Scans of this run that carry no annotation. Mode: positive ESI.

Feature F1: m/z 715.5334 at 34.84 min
         m/z    Rel. Int.
    189.1488            5
    352.3009           13
    411.3461           10
    715.5349          999

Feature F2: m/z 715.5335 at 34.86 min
         m/z    Rel. Int.
    189.1490            5
    352.3004            8
    715.5349          999

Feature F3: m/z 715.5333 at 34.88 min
         m/z    Rel. Int.
     73.0647            6
    189.1490            8
    352.3009            6
    715.5347          999

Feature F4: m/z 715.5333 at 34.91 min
         m/z    Rel. Int.
     73.0650            5
    189.1491            9
    352.3015            5
    715.5347          999

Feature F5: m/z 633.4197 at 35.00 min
         m/z    Rel. Int.
    101.0711           33
    415.2502          330
    416.2532           77
    464.2253          143
    465.2327          959
    466.2361          244
    467.2311          107
    633.4211          999

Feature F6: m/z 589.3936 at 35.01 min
         m/z    Rel. Int.
    371.2239          207
    372.2273           43
    420.1988          137
    421.2063          999
    422.2097          215
    423.2041           98
    514.4996           65
    589.3948          887

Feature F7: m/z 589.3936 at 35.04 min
         m/z    Rel. Int.
    371.2237          201
    372.2273           43
    420.1986          136
    421.2064          999
    422.2098          211
    423.2041           96
    514.4998           65
    589.3947          897

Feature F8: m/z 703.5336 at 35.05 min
         m/z    Rel. Int.
     89.0597            6
    701.5195           14
    703.5346          999

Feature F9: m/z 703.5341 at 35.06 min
         m/z    Rel. Int.
     89.0598            5
    701.5197           14
    703.5350          999

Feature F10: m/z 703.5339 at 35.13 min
         m/z    Rel. Int.
     89.0598            7
    379.3035            6
    701.5190           10
    703.5348          999

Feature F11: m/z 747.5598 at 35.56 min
         m/z    Rel. Int.
     89.0593            5
    199.9665           17
    327.2332           11
    336.3271           15
    355.2654            7
    388.3024            9
    441.3001            7
    615.4841           10
    745.5460            8
    747.5610          999

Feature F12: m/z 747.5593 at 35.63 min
         m/z    Rel. Int.
     89.0601            7
    117.0922            5
    199.9667           12
    327.2335            5
    336.3259            5
    745.5416            6
    747.5613          999

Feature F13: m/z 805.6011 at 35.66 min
         m/z    Rel. Int.
     89.0598           10
    133.0862            8
    199.9666            6
    388.3004           11
    425.3612           12
    803.5888            9
    805.6033          999

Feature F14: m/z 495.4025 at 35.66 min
         m/z    Rel. Int.
    101.0714           12
    172.1154           15
    203.0178           23
    235.9977           11
    268.9775          326
    269.9799           35
    270.9735           77
    318.0080           22
    320.0063           11
    381.1031           56
    382.1065           13
    383.1000           15
    455.3151           15
    495.4034          999

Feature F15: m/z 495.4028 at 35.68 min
         m/z    Rel. Int.
    101.0708           10
    172.1162           13
    203.0174           17
    268.9777          262
    269.9800           30
    270.9734           70
    318.0086           16
    320.0053           12
    381.1031           46
    382.1064           11
    383.0984           16
    455.3149           18
    493.2300            9
    495.4032          999

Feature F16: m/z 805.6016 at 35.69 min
         m/z    Rel. Int.
     89.0602            7
    133.0866            6
    388.3023            7
    425.3609            8
    803.5854            8
    805.6034          999

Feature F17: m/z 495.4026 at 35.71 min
         m/z    Rel. Int.
    101.0711            8
    172.1161           13
    203.0181           13
    204.0877            7
    268.9775          202
    269.9800           23
    270.9736           44
    299.9976            9
    318.0090           20
    320.0061           12
    381.1029           34
    382.1061            7
    383.0997           11
    455.3142           12
    492.4594            6
    495.4034          999

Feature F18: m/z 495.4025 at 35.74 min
         m/z    Rel. Int.
    101.0712            8
    172.1157           16
    203.0174            9
    204.0882           11
    268.9778          134
    269.9798           16
    270.9734           33
    299.9981           10
    301.9946            7
    318.0088           28
    320.0055           16
    381.1035           19
    382.1061            7
    383.0997            7
    455.3155           14
    492.4589            6
    493.3858            6
    495.4035          999

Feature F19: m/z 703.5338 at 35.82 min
         m/z    Rel. Int.
    537.2910            5
    701.5177            5
    703.5350          999

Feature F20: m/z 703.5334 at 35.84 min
         m/z    Rel. Int.
    327.2338            5
    703.5348          999

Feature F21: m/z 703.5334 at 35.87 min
         m/z    Rel. Int.
    327.2335            6
    703.5347          999

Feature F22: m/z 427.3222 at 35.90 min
         m/z    Rel. Int.
    282.1855           17
    352.2639           33
    353.2691           15
    425.3615          420
    427.3228          999

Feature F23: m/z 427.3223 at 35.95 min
         m/z    Rel. Int.
    282.1862           16
    314.2126           12
    352.2650           44
    353.2688           13
    425.3615          334
    427.3229          999

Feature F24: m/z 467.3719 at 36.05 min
         m/z    Rel. Int.
    299.2202           36
    300.2226            8
    359.2223           13
    430.3096          230
    431.3123           19
    467.3718          999

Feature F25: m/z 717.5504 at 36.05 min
         m/z    Rel. Int.
     89.0604           13
    101.0709            5
    133.0862            6
    206.1914            8
    324.3274           10
    383.2903            6
    394.3479           10
    715.5342            7
    717.5504          999

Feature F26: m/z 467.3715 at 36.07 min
         m/z    Rel. Int.
    299.2193           11
    359.2238            8
    430.3088          158
    431.3130           25
    467.3716          999

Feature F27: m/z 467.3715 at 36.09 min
         m/z    Rel. Int.
    299.2205            7
    430.3091          109
    431.3124           17
    467.3721          999

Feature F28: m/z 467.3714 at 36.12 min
         m/z    Rel. Int.
    430.3094           55
    431.3130            5
    467.3720          999

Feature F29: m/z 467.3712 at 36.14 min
         m/z    Rel. Int.
    430.3095           27
    467.3720          999

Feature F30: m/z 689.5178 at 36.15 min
         m/z    Rel. Int.
    689.5191          999
    689.8216            7

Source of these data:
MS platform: maXis
Preparation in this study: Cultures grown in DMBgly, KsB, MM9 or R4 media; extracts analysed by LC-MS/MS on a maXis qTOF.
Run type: medium control
Medium: R4
Study: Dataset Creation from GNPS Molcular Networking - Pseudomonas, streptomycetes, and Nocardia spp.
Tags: paired omics, Pseudomonas, Nocardia, Streptomycetes
